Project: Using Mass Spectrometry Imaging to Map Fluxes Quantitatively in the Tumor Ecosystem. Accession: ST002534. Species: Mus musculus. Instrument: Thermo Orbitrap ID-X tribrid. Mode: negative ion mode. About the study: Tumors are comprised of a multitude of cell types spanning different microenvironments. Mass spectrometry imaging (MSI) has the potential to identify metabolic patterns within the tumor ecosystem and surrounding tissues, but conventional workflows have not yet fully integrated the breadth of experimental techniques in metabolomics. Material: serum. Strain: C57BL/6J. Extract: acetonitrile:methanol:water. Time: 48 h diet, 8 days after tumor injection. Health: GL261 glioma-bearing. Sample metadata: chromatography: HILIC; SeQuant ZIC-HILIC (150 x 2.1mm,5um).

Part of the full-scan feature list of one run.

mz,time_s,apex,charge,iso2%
252.941,294,6.8e3,-,-
248.057,294,6.1e3,-,-
274.071,294,5.7e3,-,-
195.976,294,5.3e3,-,-
193.979,294,4.8e3,-,-
440.873,294,4.6e3,-,-
257.925,294,4.4e3,-,-
125.946,294,4.2e3,-,-
93.002,294,4.2e3,-,-
252.944,294,3.8e3,-,-
275.938,294,3.6e3,-,-
315.905,294,3.6e3,-,-
472.130,294,3.5e3,-,-
277.931,294,3.4e3,-,-
217.048,294,3.3e3,-,-
197.958,294,3.2e3,-,-
70.946,296,9.7e4,-,-
94.925,296,9.4e4,-,-
72.943,296,7.7e4,-,-
138.040,296,2.6e4,-,-
87.973,296,1.5e4,-,-
142.973,296,1.4e4,-,-
137.037,296,1.1e4,-,-
146.082,296,1.1e4,-,-
89.970,296,8.1e3,-,-
129.000,296,6.0e3,-,-
130.997,296,5.8e3,-,-
212.023,296,5.7e3,-,-
96.972,296,5.7e3,-,-
224.985,296,5.5e3,-,-
243.017,296,5.3e3,-,-
74.940,296,5.2e3,-,-
144.970,296,4.8e3,-,-
142.974,296,4.5e3,-,-
171.077,296,4.2e3,-,-
232.094,296,3.8e3,-,-
131.047,298,1.2e5,-,-
136.863,298,1.0e5,-,-
88.041,298,1.0e5,-,-
192.055,298,1.2e4,-,-
169.020,298,1.1e4,-,-
196.067,298,9.0e3,-,-
212.979,298,8.5e3,-,-
160.844,298,5.3e3,-,-
132.030,298,5.2e3,-,-
173.009,298,5.0e3,-,-
180.033,298,4.2e3,-,-
108.902,298,3.8e3,-,-
187.038,298,3.6e3,-,-
179.029,298,3.4e3,-,-
118.993,300,1.2e5,-,-
88.041,300,7.6e4,-,-
288.086,300,5.3e4,-,-
68.996,300,3.8e4,-,-
152.048,300,2.5e4,-,-
181.029,300,1.6e4,-,-
319.077,300,9.4e3,-,-
181.031,300,9.4e3,-,-
198.956,300,7.6e3,-,-
192.056,300,6.5e3,-,-
163.986,300,5.4e3,-,-
152.874,300,4.6e3,-,-
215.093,300,3.6e3,-,-
190.048,300,3.3e3,-,-
277.087,302,7.6e4,-,-
278.090,302,2.9e4,-,-
279.093,302,2.8e4,-,-
165.041,302,2.0e4,-,-
318.980,302,7.9e3,-,-
212.981,302,6.0e3,-,-
165.042,302,5.0e3,-,-
282.103,302,4.4e3,-,-
168.989,302,4.3e3,-,-
294.076,302,4.2e3,-,-
202.998,305,7.8e4,-,-
167.027,305,3.3e4,1,19
170.057,305,1.2e4,-,-
167.030,305,9.0e3,-,-
191.056,305,8.5e3,-,-
191.058,305,7.7e3,-,-
167.032,305,7.2e3,-,-
128.036,305,7.0e3,-,-
784.152,305,6.3e3,-,-
239.004,305,5.6e3,-,-
162.979,305,5.2e3,-,-
170.059,305,3.9e3,-,-
197.808,307,7.5e4,-,-
124.016,307,6.2e4,-,-
195.813,307,3.6e4,-,-
116.075,307,2.0e4,-,-
224.983,307,1.8e4,-,-
199.805,307,1.7e4,-,-
171.034,307,1.6e4,1,-
224.980,307,1.5e4,-,-
199.807,307,1.5e4,-,-
160.842,307,1.1e4,-,-
149.046,307,1.1e4,-,-
83.026,307,8.8e3,-,-
116.075,307,8.8e3,-,-
173.082,307,8.4e3,-,-
